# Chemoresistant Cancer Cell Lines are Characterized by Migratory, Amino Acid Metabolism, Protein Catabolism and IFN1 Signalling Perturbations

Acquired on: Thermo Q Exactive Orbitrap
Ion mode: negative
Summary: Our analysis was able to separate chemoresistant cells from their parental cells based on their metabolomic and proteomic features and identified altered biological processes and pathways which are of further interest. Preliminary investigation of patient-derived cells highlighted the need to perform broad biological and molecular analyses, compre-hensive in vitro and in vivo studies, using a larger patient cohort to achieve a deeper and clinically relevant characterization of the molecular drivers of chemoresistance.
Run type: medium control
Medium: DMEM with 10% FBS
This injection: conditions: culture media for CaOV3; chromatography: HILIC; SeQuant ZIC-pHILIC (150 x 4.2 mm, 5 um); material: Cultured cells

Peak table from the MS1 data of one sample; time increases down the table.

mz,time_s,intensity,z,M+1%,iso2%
205.812,16,2.8e5,-,-,-
222.803,20,2.7e5,-,-,-
132.864,21,3.4e5,-,-,-
294.799,23,3.4e5,-,-,-
132.864,30,3.1e5,-,-,-
208.833,33,2.6e5,-,-,-
185.105,33,2.6e5,-,-,-
232.739,35,3.1e5,-,-,-
98.934,42,2.6e6,-,-,-
294.799,46,3.3e5,-,-,-
203.854,46,2.8e5,-,-,-
232.787,57,3.2e5,-,-,-
167.057,61,2.8e5,-,-,-
634.345,61,2.7e5,-,-,-
485.591,62,3.1e5,-,-,-
322.758,73,2.8e5,-,-,-
294.799,76,3.5e5,-,-,-
232.787,79,3.5e5,-,-,-
299.763,81,2.7e5,-,-,-
292.800,81,2.6e5,-,-,-
409.654,88,2.7e5,-,-,-
292.800,90,2.7e5,-,-,-
408.630,92,2.6e5,-,-,-
203.853,94,2.8e5,-,-,-
503.557,94,2.6e5,-,-,-
294.799,95,3.0e5,-,-,-
98.934,97,2.7e6,-,-,-
205.799,110,3.0e5,-,-,-
232.725,110,2.8e5,-,-,-
292.801,110,2.6e5,-,-,-
320.720,110,2.6e5,-,-,-
408.631,112,3.1e5,-,-,-
292.733,112,2.6e5,-,-,-
132.864,116,3.4e5,-,-,-
203.854,123,3.0e5,-,-,-
232.787,127,3.3e5,-,-,-
219.863,132,2.7e5,-,-,-
367.729,137,2.9e5,-,-,-
317.729,142,2.6e5,-,-,-
583.524,142,5.9e5,-,-,-
382.701,142,4.8e5,-,-,-
477.627,142,2.7e5,-,-,-
501.559,144,3.0e5,-,-,-
388.728,144,2.9e5,-,-,-
98.967,149,6.6e5,-,-,-
499.561,149,2.6e5,-,-,-
414.624,150,4.8e5,-,-,-
402.665,151,2.9e5,-,-,-
119.951,154,2.7e5,-,-,-
299.763,154,2.7e5,-,-,-
226.799,155,2.7e5,-,-,-
477.627,155,2.6e5,-,-,-
185.105,157,2.8e5,-,-,-
222.804,159,3.3e5,-,-,-
410.594,161,2.7e5,-,-,-
394.660,162,4.9e5,-,-,-
322.758,164,3.0e5,-,-,-
205.812,168,3.3e5,-,-,-
414.590,169,2.8e5,-,-,-
481.595,172,2.9e5,-,-,-
632.347,172,2.5e5,-,-,-
294.799,173,3.9e5,-,-,-
296.728,173,3.1e5,-,-,-
410.594,175,2.9e5,-,-,-
188.903,176,2.6e5,-,-,-
186.905,177,4.2e5,-,-,-
332.173,179,1.5e6,2,34,-
406.661,179,2.7e5,-,-,-
325.166,180,6.6e5,2,40,-
339.182,181,2.7e5,-,-,-
280.135,182,1.7e6,2,44,-
272.119,182,1.4e6,-,-,-
205.867,182,6.4e5,-,-,-
371.218,182,4.5e5,-,-,-
232.787,182,3.2e5,-,-,-
666.059,182,2.8e5,-,-,-
287.142,182,2.4e6,-,-,-
565.558,182,1.3e6,-,-,-
465.305,182,6.4e5,-,-,-
654.491,183,5.8e5,-,-,-
258.122,183,4.4e5,-,-,-
274.125,184,2.4e6,2,21,-
1175.774,184,1.8e6,1,75,42
563.560,184,1.8e6,-,-,-
499.379,184,5.1e5,-,-,-
473.282,185,2.3e6,-,-,-
697.289,185,2.1e6,-,-,-
915.597,185,1.7e6,1,65,-
564.343,185,1.6e6,-,-,-
551.884,185,6.2e5,-,-,-
655.420,186,2.0e6,-,-,-
392.697,186,8.7e5,-,-,-
287.644,186,7.9e5,-,-,-
526.960,186,7.0e5,-,-,-
266.121,188,1.9e6,-,-,-
285.799,188,1.8e6,-,-,-
259.111,190,2.7e6,-,-,-
718.484,190,2.2e6,-,-,-
106.743,191,1.7e6,-,-,-
367.041,192,2.6e6,-,-,-
286.273,193,2.1e6,-,-,-
279.163,194,2.7e6,-,-,-
309.173,195,2.6e6,-,-,-
359.306,196,2.2e6,-,-,-
318.724,197,2.6e6,-,-,-
251.132,198,2.8e6,-,-,-
718.487,200,2.6e6,-,-,-
630.484,201,2.5e6,-,-,-
265.261,201,2.3e6,-,-,-
269.212,201,2.2e6,-,-,-
221.154,201,2.1e6,-,-,-
371.279,202,2.8e6,-,-,-
348.283,202,2.2e6,-,-,-
444.061,202,2.2e6,-,-,-
283.324,202,2.1e6,-,-,-
557.477,203,2.4e6,-,-,-
294.180,204,2.6e6,-,-,-
206.163,204,1.9e6,-,-,-
213.185,205,2.5e6,-,-,-
409.201,205,2.2e6,-,-,-
248.581,205,1.6e6,-,-,-
335.222,206,2.1e6,-,-,-
364.049,207,1.9e6,-,-,-
299.201,207,1.7e6,-,-,-
462.941,207,1.5e6,-,-,-
241.072,207,1.5e6,-,-,-
92.067,207,1.4e6,-,-,-
739.495,209,1.7e6,-,-,-
312.299,209,1.6e6,-,-,-
301.237,210,1.5e6,-,-,-
457.236,210,1.4e6,-,-,-
395.244,210,1.7e6,-,-,-
89.024,210,1.5e6,-,-,-
717.613,210,1.1e6,-,-,-
337.330,211,1.3e6,-,-,-
112.985,211,1.2e6,-,-,-
185.154,212,1.9e6,-,-,-
385.164,212,1.7e6,-,-,-
409.234,212,1.6e6,-,-,-
283.212,213,2.0e6,-,-,-
426.937,214,1.4e6,-,-,-
219.186,214,1.2e6,-,-,-
394.280,214,9.3e5,-,-,-
269.139,215,2.4e6,-,-,-
367.064,215,1.5e6,-,-,-
233.154,215,1.5e6,-,-,-
395.274,215,1.4e6,-,-,-
227.189,215,1.2e6,-,-,-
407.656,216,1.9e6,-,-,-
211.134,216,1.5e6,-,-,-
135.045,216,9.3e5,-,-,-
463.015,217,2.5e6,-,-,-
695.392,217,1.9e6,-,-,-
427.038,217,1.1e6,-,-,-
465.012,218,2.2e6,-,-,-
667.532,219,1.7e6,-,-,-
199.134,219,1.2e6,-,-,-
740.367,219,1.1e6,-,-,-
161.884,219,1.0e6,-,-,-
677.494,220,1.3e6,-,-,-
291.196,220,8.3e5,-,-,-
723.594,221,2.0e6,-,-,-
392.697,221,1.0e6,-,-,-
455.200,223,1.1e6,-,-,-
389.269,224,2.7e6,-,-,-
583.343,224,1.1e6,-,-,-
498.288,225,2.6e6,-,-,-
155.107,228,1.2e6,-,-,-
415.021,228,1.2e6,-,-,-
226.181,228,1.1e6,-,-,-
219.186,228,8.0e5,-,-,-
255.285,229,2.3e6,-,-,-
708.342,229,1.8e6,-,-,-
283.325,229,1.4e6,-,-,-
99.081,229,5.1e5,-,-,-
369.067,229,1.3e6,-,-,-
284.197,229,1.0e6,-,-,-
258.242,229,9.5e5,-,-,-
434.984,230,2.7e6,-,-,-
255.276,230,1.9e6,-,-,-
255.196,230,1.6e6,-,-,-
283.315,230,1.5e6,-,-,-
117.034,230,1.4e6,-,-,-
221.789,230,7.6e5,-,-,-
201.113,231,2.8e6,-,-,-
417.073,231,1.4e6,-,-,-
229.791,231,1.0e6,-,-,-
171.059,231,9.2e5,-,-,-
612.850,231,9.1e5,-,-,-
329.250,231,8.8e5,-,-,-
519.921,232,2.2e6,-,-,-
521.920,232,2.1e6,-,-,-
523.917,232,1.1e6,-,-,-
96.960,232,9.7e5,-,-,-
221.811,232,7.1e5,-,-,-
313.733,232,6.4e5,-,-,-
255.181,233,1.8e6,-,-,-
333.145,233,1.4e6,-,-,-
514.331,233,8.2e5,-,-,-
610.851,234,1.1e6,-,-,-
